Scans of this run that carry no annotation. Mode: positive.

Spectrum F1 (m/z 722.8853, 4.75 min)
# m/z	интенсивность
722.8878	193
721.3691	65
720.3844	61
720.3221	79
581.3266	82
574.3141	112
573.8128	417
573.3165	316
492.5300	61
488.3065	90
450.2278	61
397.2068	109
376.2243	70
375.2247	154
361.1666	70
303.1781	99
300.1543	1000
295.2336	82
283.1521	99
282.1784	79
282.1470	128
274.1646	67
272.1586	156
261.2044	63
260.2022	92
260.1530	98
254.1504	224
244.1277	155
215.1378	80
188.0726	177
187.0735	710
180.1000	66
169.1038	146
159.0793	65
129.1056	109
86.1023	340

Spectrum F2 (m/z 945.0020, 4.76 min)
# m/z	интенсивность
944.9898	1000
942.7704	286
941.8224	243
926.4061	606
924.5005	263
900.6100	236
848.3632	247
821.6786	274
817.4827	278
799.3015	263
768.0791	297
722.8875	305
616.2657	239
547.1461	251
499.2859	270
478.3403	263
477.2898	228
462.8821	243
443.2608	344
428.2070	278
387.1663	297
379.2915	278
359.1740	251
343.0671	309
295.1604	255
279.1510	236
257.1289	255
215.1720	243
207.0621	286
201.1191	263
161.0606	309
147.0463	228
146.1192	286
125.1172	336
114.0645	251
96.9256	255

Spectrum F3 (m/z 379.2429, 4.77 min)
# m/z	интенсивность
379.2409	49
250.1125	369
229.1930	50
194.9113	52
194.0505	245
185.1398	49
182.0503	1000
160.0823	42
134.0510	70

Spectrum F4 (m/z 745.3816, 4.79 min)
# m/z	интенсивность
741.3687	87
616.2974	69
613.6691	79
562.5242	70
549.7950	76
489.2573	282
488.2515	800
477.2585	69
404.2057	76
387.1499	74
385.2418	83
385.1983	68
375.1785	70
351.1655	80
328.1895	70
316.1403	98
294.2407	72
285.1602	79
261.1596	76
261.1402	75
260.1617	700
251.1246	73
244.1010	83
242.1541	125
230.1024	94
221.1201	96
213.1599	113
203.1386	79
187.1095	101
180.1031	132
173.1315	74
148.0783	68
147.0785	1000
147.0337	70
146.0669	68
130.0528	263

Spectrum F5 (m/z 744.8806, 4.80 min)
# m/z	интенсивность
743.2641	64
741.3311	74
701.2057	79
599.1577	63
490.2509	108
489.2571	180
488.2520	864
488.1283	68
471.2263	108
457.2669	77
399.2154	94
392.2245	61
391.1967	90
374.1975	75
371.0646	77
351.7271	61
342.1775	172
277.2102	134
272.1249	68
261.1602	256
260.1581	979
260.1026	74
247.1131	63
245.1297	79
243.1373	139
229.1551	103
229.1032	210
225.1273	84
215.1367	107
213.1597	282
201.1061	77
189.0916	87
185.1648	149
148.0806	80
147.0789	1000
86.1013	92

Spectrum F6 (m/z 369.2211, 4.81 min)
# m/z	интенсивность
367.2156	420
358.2280	478
353.1999	427
327.1107	433
325.1263	542
316.8392	465
311.2152	656
310.1224	650
281.0932	414
271.1332	433
268.0955	452
267.1078	382
253.0272	471
250.9574	376
239.1826	420
239.0304	427
231.1349	420
222.1516	388
219.1114	395
216.1978	630
202.2086	682
191.1142	433
189.1281	484
186.9254	458
184.9949	522
183.1146	478
181.0674	382
171.1227	637
157.0979	854
138.0988	395
137.0655	484
134.1014	446
129.0777	1000
120.0160	376
110.0642	497
91.0595	439

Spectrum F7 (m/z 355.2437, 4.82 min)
# m/z	интенсивность
355.2422	550
319.2023	70
316.0224	71
310.1267	75
247.1626	69
245.1073	75
237.0807	85
220.0589	65
215.1349	77
213.1607	71
212.0928	83
203.2129	125
203.0331	67
202.2176	1000
201.2061	72
201.1613	150
201.0588	76
200.2004	760
200.1685	71
198.1892	259
184.2112	201
184.1240	84
182.1046	68
180.1011	76
174.1219	98
159.1218	73
147.1210	70
146.1103	92
145.1028	136
135.9753	86
120.0493	69
112.0908	71
107.0940	65
91.0591	73
82.0788	75
81.0758	96

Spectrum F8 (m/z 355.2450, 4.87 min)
# m/z	интенсивность
355.2493	105
353.2302	190
339.0213	108
309.0909	102
299.1962	99
287.1028	116
276.2360	94
271.1138	110
245.1609	96
243.9796	110
240.1074	120
223.1026	132
208.0494	132
202.2184	523
200.2029	1000
199.0727	100
198.1893	99
193.1246	97
192.0349	94
189.0883	132
185.2070	196
184.2073	306
171.0368	102
167.0628	140
163.0742	93
152.0732	110
147.1191	151
145.1070	196
142.0800	108
141.0029	94
132.0902	96
124.0802	104
123.1133	115
117.0740	137
107.0910	204
96.0946	104

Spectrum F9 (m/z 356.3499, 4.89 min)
# m/z	интенсивность
356.3498	1000
310.0970	16
272.8362	24
269.0984	15
266.9511	28
259.1144	17
246.9870	16
246.0397	24
240.0967	17
238.0625	17
215.1345	16
212.9991	19
203.2169	33
202.2153	114
201.2067	78
200.2015	330
198.1880	49
198.1636	17
188.0291	20
184.2085	94
164.0755	16
161.1375	17
159.1152	16
145.1030	58
136.0818	16
133.1057	16
131.0901	20
129.0751	16
126.0908	18
125.0272	21
120.0849	40
114.0063	17
95.0908	63
94.0688	19
85.0659	16
77.0421	18

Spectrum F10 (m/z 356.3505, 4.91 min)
# m/z	интенсивность
356.3502	1000
248.1432	35
241.1876	42
203.2214	28
202.2177	254
201.2061	65
200.2027	395
200.1710	37
200.0470	29
199.1515	31
198.1414	36
197.1310	28
190.0482	30
187.1441	29
185.2042	39
185.1401	30
184.2093	94
173.1358	61
172.1237	37
161.1385	45
159.1195	86
157.1061	48
147.1198	35
145.1006	29
133.1065	102
132.0672	29
131.0867	32
122.1039	30
121.1068	39
119.0889	41
117.0734	53
109.1059	38
107.0871	47
105.0747	108
97.1082	91
84.0865	36

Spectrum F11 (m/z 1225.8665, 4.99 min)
# m/z	интенсивность
819.5875	125
818.5847	522
817.5800	1000
409.2928	135
392.2875	79
391.2830	285
374.2750	116
373.2710	528
355.2610	120

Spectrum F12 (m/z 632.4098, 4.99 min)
# m/z	интенсивность
632.4093	210
605.4011	43
518.2690	53
465.2555	132
463.2339	45
448.2468	45
447.2344	48
437.2473	49
432.2783	90
431.2745	813
374.2766	167
373.2709	525
371.2542	60
356.2686	198
355.2608	1000
337.2534	223
225.1117	47
224.0966	41
215.1420	50

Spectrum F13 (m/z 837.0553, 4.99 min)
# m/z	интенсивность
632.4134	47
432.2785	180
431.2744	1000
426.3197	134
373.2716	119
355.2601	54

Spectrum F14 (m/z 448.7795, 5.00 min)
# m/z	интенсивность
447.2409	726
446.2847	74
445.2280	104
433.2302	90
431.2503	67
430.2383	192
429.2320	279
414.3413	72
413.2993	68
412.2334	68
411.2223	174
391.2046	66
374.2786	76
373.2706	243
356.2684	161
355.2618	1000
351.1917	68
337.2466	231
305.1545	92
255.2084	156
247.1740	77
245.1504	103
215.1844	101
213.1611	89
209.1572	61
207.1364	86
199.1476	81
195.1392	185
193.1241	64
181.1259	122
175.1174	91
161.1377	81
159.1205	105
147.1186	136
145.1046	114
135.1204	75

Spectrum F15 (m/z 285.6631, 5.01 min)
# m/z	интенсивность
271.1205	209
269.1923	199
269.1039	488
239.1780	202
233.1302	495
231.0950	191
224.1233	1000
221.0663	201
218.1231	168
215.1755	170
215.1198	688
209.1310	193
207.0578	200
206.1148	637
203.0577	493
201.1691	215
200.1162	227
197.1082	581
193.0437	329
185.1316	284
183.1084	191
169.0979	198
161.1336	376
159.1180	691
157.1027	194
148.1199	175
147.1203	407
145.1041	351
143.0858	244
135.1191	274
133.1042	212
131.0911	276
121.1030	251
109.1070	198
107.0917	317
105.0753	198

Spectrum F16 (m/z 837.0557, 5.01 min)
# m/z	интенсивность
432.2778	230
431.2740	1000
429.2585	91
426.3192	145
373.2696	79
355.2566	61

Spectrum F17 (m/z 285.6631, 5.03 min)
# m/z	интенсивность
281.2262	137
271.1170	247
269.1910	158
269.1087	279
253.1126	162
252.1900	200
251.0973	96
233.1315	330
229.1563	105
224.1257	1000
217.0744	231
215.1769	124
215.1224	586
213.1647	114
206.1150	428
203.0645	171
200.1554	98
197.1132	433
196.1136	137
187.1473	142
187.1073	141
185.1377	117
175.1118	138
161.1364	269
160.1248	137
159.1177	385
157.1048	96
147.1198	197
146.1061	96
145.0984	233
121.1052	276
116.0461	103
110.1103	97
107.0921	98
96.0962	147
95.0889	191

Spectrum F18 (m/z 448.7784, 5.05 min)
# m/z	интенсивность
447.2397	693
447.1870	110
446.2435	95
433.2441	107
431.2830	81
429.2387	272
411.2148	112
374.2784	111
373.2710	505
369.1043	95
356.2657	275
355.2605	1000
353.2462	125
345.2827	158
337.2467	280
247.1713	91
243.1780	101
241.1973	104
239.1826	83
233.1565	81
217.1616	88
213.1630	126
209.1528	89
199.1502	229
195.1402	123
188.0695	80
187.1140	80
185.0878	77
177.1286	99
161.1325	78
159.1196	173
149.1355	146
148.1311	83
147.1204	205
145.0552	92
136.0678	101

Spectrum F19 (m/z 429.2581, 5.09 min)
# m/z	интенсивность
429.2588	1000
401.0871	55
373.2643	48
371.2084	65
356.2697	82
355.2585	57
351.1785	67
343.1118	44
319.2428	43
311.2122	48
269.1894	48
267.1373	49
252.1932	43
241.1940	41
227.1399	60
223.1563	43
215.1825	113
213.1655	141
213.1151	47
195.0291	50
189.1230	69
177.0538	46
176.0797	45
173.1319	71
171.1146	63
170.0579	47
161.1409	45
150.1295	43
149.1420	41
148.1208	48
135.1204	101
130.0682	46
121.1076	43
118.0884	43
105.0740	60
95.0527	48

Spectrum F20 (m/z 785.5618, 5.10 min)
# m/z	интенсивность
381.3084	51
380.2979	187
379.2924	1000
362.2840	54
361.2817	288
344.2555	45

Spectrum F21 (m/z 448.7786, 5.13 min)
# m/z	интенсивность
447.2407	1000
446.7835	43
446.2811	60
430.2336	48
429.2290	223
411.2221	48
374.2705	56
373.2675	115
356.2630	155
355.2620	404
353.2444	45
337.2547	102
319.2425	56
231.1749	46
213.1655	56
195.1390	73
177.1279	45
173.1358	57
163.1116	47
161.1355	67
159.1184	58
147.1184	73
135.1207	54

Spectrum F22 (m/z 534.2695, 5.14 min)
# m/z	интенсивность
512.2556	55
511.2573	52
484.2607	115
483.2632	366
467.2592	56
466.2525	272
465.2506	1000
449.2488	79
448.2495	106
447.2397	795
430.2383	46
429.2301	217
411.2252	176
355.2615	41
184.0732	58
142.9464	46
123.0591	46

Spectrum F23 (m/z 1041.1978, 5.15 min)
# m/z	интенсивность
861.5387	103
839.5720	77
838.5544	62
838.0607	185
837.5582	337
837.0578	772
836.5547	562
836.0427	49
835.5403	47
817.5833	76
634.4077	45
633.9130	161
633.4163	436
632.9124	807
632.4133	1000
431.2770	142
392.2833	91
391.2839	222
373.2735	117
355.2614	70

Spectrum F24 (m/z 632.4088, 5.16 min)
# m/z	интенсивность
632.4136	1000
615.9081	26
614.4033	48
606.3847	44
605.9003	26
596.8988	27
466.2576	26
465.2464	48
463.2266	26
448.2325	29
446.2767	36
445.2173	28
432.2735	36
431.2789	115
428.2610	49
419.2676	30
410.2575	34
392.2850	51
391.2820	233
374.2693	136
373.2727	429
356.2653	200
355.2616	634
337.2551	106
225.1143	36
223.1319	37

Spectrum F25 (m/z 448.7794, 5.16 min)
# m/z	интенсивность
447.2391	1000
446.2789	60
437.2660	48
430.2365	50
429.2286	236
428.2652	95
411.2233	73
391.2805	73
374.2713	50
373.2753	150
356.2667	145
355.2627	676
337.2491	111
254.2027	44
195.1405	67
175.1497	41
162.1372	43
161.1333	75
159.1183	128
147.1198	56
135.1194	76
133.1053	42

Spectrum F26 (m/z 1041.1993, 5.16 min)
# m/z	интенсивность
861.5602	158
839.5653	112
838.4919	80
838.0662	214
837.5683	368
837.0671	668
836.5569	665
835.5605	87
818.6131	105
817.5733	184
799.5504	65
645.8148	72
636.9110	78
634.9203	81
633.9140	152
633.4111	532
632.9127	1000
632.4122	873
632.3139	138
632.2809	162
628.3785	93
624.4230	72
623.8884	67
623.4123	121
572.2504	72
525.2654	69
432.2644	68
431.2647	163
392.2950	154
391.2831	570
373.2708	521
355.2584	172
309.2620	64
229.1537	73
217.1065	72
143.1188	74

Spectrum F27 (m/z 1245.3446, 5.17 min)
# m/z	интенсивность
916.9175	40
861.5385	43
841.5662	94
840.5674	343
839.5607	1000
838.5364	57
838.0648	64
837.5460	186
837.0610	202
836.5454	83
836.2739	40
835.3774	41
818.5765	69
817.5849	116
632.9057	80
629.8277	41
432.2782	126
431.2733	562
429.2592	40
429.2007	43
427.3223	86
426.3197	294
392.2907	80
391.2778	98
373.2774	75

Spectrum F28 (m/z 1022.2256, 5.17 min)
# m/z	интенсивность
820.6035	51
819.5920	48
818.5928	173
818.4593	40
817.5844	456
393.2787	48
392.2831	292
391.2824	1000
375.2759	54
374.2713	99
373.2747	543
356.2784	41
355.2639	98

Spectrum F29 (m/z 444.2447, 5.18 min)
# m/z	интенсивность
429.2246	135
425.0789	60
413.6661	62
350.1766	59
305.1882	133
288.0332	70
257.1509	57
257.0279	60
256.0442	64
252.1721	101
251.1783	296
237.0277	64
233.1702	62
208.0531	72
207.1492	244
201.0880	59
179.1547	107
175.1234	69
160.0782	59
159.1180	102
156.1043	57
151.1146	69
149.0974	188
147.1213	58
145.1103	107
142.0749	80
139.1003	129
138.0941	1000
135.1216	62
124.1138	60
122.0983	60
121.1112	80
120.0830	101
119.0938	97
107.0895	93
95.0907	63

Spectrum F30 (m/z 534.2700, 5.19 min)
# m/z	интенсивность
532.3245	63
531.3498	85
529.2567	50
512.2601	59
511.2575	116
493.2414	115
484.2698	74
483.2599	503
468.2662	44
467.2480	151
466.2588	270
465.2509	1000
449.2382	43
448.2456	126
447.2406	860
430.2306	48
429.2280	204
411.2215	78
355.2595	45
333.1713	41
227.1832	41
163.1153	42
147.1232	58

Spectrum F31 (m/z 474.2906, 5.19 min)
# m/z	интенсивность
465.2534	45
447.2498	61
433.2813	76
432.2797	421
431.2758	1000
429.2294	44
355.2655	114

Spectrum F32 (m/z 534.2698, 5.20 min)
# m/z	интенсивность
531.3657	191
513.2672	48
512.2645	55
511.2617	51
498.3456	47
484.2679	189
483.2608	458
470.2582	72
467.2501	47
466.2535	243
465.2509	1000
463.2450	66
463.2039	45
450.2442	66
448.2332	104
447.2407	537
430.2372	72
429.2283	284
412.2247	51
411.2272	87
399.3240	52
363.2484	46
356.2784	44
298.1888	46
289.2204	47
287.1447	50
277.0940	46
270.9941	57
269.0659	74
244.1257	45
225.1122	111
206.0864	59
201.1024	44
187.1516	107
175.1491	44
127.0597	44

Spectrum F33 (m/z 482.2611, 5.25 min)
# m/z	интенсивность
427.2942	66
407.2120	77
355.2467	54
353.2482	64
335.2410	145
290.1953	116
289.1893	300
289.1464	76
280.1730	70
279.1709	63
245.1627	97
227.1441	149
225.1715	69
210.1859	58
203.1192	124
189.1484	110
188.1454	263
185.1316	59
183.1219	58
177.1071	66
176.1086	1000
170.1382	56
169.1336	89
161.0866	71
160.0771	216
159.1080	80
158.1006	386
157.1004	92
155.0901	62
143.0891	70
132.0836	165
131.0721	57
126.1294	76
120.0825	78
107.0907	115
86.1032	194

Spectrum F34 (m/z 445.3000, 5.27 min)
# m/z	интенсивность
445.2996	1000
428.2898	24
427.2816	41
427.2437	113
409.1661	26
365.2527	25
354.3392	25
335.2415	32
281.1487	29
250.1839	27
238.1672	27
237.1597	25
226.1424	26
221.1590	34
219.0705	26
215.0929	44
213.1615	33
203.1117	27
187.1108	29
185.1388	24
185.0613	30
181.0998	49
173.1414	29
153.1033	83
147.1153	26
147.0488	24
143.0900	51
139.1100	24
138.0986	28
131.0893	23
117.0734	27
109.1076	30
108.0843	26
107.0882	23
93.0744	27
83.0568	26

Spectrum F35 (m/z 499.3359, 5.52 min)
# m/z	интенсивность
499.3365	1000
497.2829	110
496.2054	44
481.3289	51
479.2162	58
462.2617	60
434.3190	55
383.2562	61
365.2283	46
334.2325	49
333.1431	60
311.1886	47
295.8504	55
257.1738	62
256.1726	85
231.0774	42
227.1757	69
209.1230	51
193.1430	60
190.0618	54
184.0738	59
173.0989	42
171.1195	64
170.0569	42
165.0576	42
163.0471	42
162.0893	42
162.0529	73
161.1342	49
149.0986	62
147.1167	82
130.0678	43
129.0701	42
128.1069	52
95.0914	48
81.0628	48

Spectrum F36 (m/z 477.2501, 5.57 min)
# m/z	интенсивность
451.2608	138
450.2606	195
449.2560	1000
436.2558	52
433.2491	41
433.2214	64
432.2514	108
431.2467	533
413.2364	258
395.2232	48
357.2689	46
123.0478	57

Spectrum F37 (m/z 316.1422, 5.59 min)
# m/z	интенсивность
263.0801	42
259.0671	120
258.0653	81
246.2198	41
245.2180	63
242.0741	136
240.0563	323
233.1143	44
228.0583	69
224.0526	44
222.0494	96
206.0516	70
204.0347	56
197.0403	41
190.1737	53
181.1057	89
180.1030	1000
173.1385	44
161.1376	48
151.9980	50
148.0506	53
141.0724	44
138.0935	105
135.1210	102
134.1031	64
121.1035	41
79.0588	45

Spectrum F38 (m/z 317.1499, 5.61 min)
# m/z	интенсивность
281.2504	77
242.0702	411
240.0524	116
224.0614	91
222.0444	108
214.0755	45
206.0479	85
188.0660	41
181.1045	171
180.1026	1000
175.1511	41
162.0932	59
147.1186	44
138.0914	142
135.1179	57
124.0798	53
109.1017	42
107.0893	47
95.0892	99

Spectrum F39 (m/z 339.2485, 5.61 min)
# m/z	интенсивность
331.1318	40
258.0676	136
243.0779	42
242.0701	257
240.0533	242
224.0594	159
222.0470	52
214.0764	60
206.0481	155
204.0347	71
198.0801	52
196.0668	52
181.1072	99
180.1034	1000
138.0905	100
124.0776	44
120.0851	52

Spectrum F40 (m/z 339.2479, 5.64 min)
# m/z	интенсивность
258.0642	181
242.0674	347
241.0589	97
240.0553	256
225.0560	41
224.0564	177
222.0414	99
214.0748	73
206.0519	227
204.0348	106
181.1064	223
180.1046	1000
178.0557	73
162.0899	114
138.0945	151
136.1141	82
124.0826	62
121.0927	149
120.0845	68
106.0691	49

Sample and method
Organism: Mus musculus
Instrument: maXis 4G
Preparation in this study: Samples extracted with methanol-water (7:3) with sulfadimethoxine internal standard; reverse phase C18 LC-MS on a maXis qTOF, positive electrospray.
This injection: treatment: PLT bile acid gavage; material: caecum; extract: methanol-water (7:3)
Title: Bile acids gavage experiment
Tags: bile acids, mice
MassIVE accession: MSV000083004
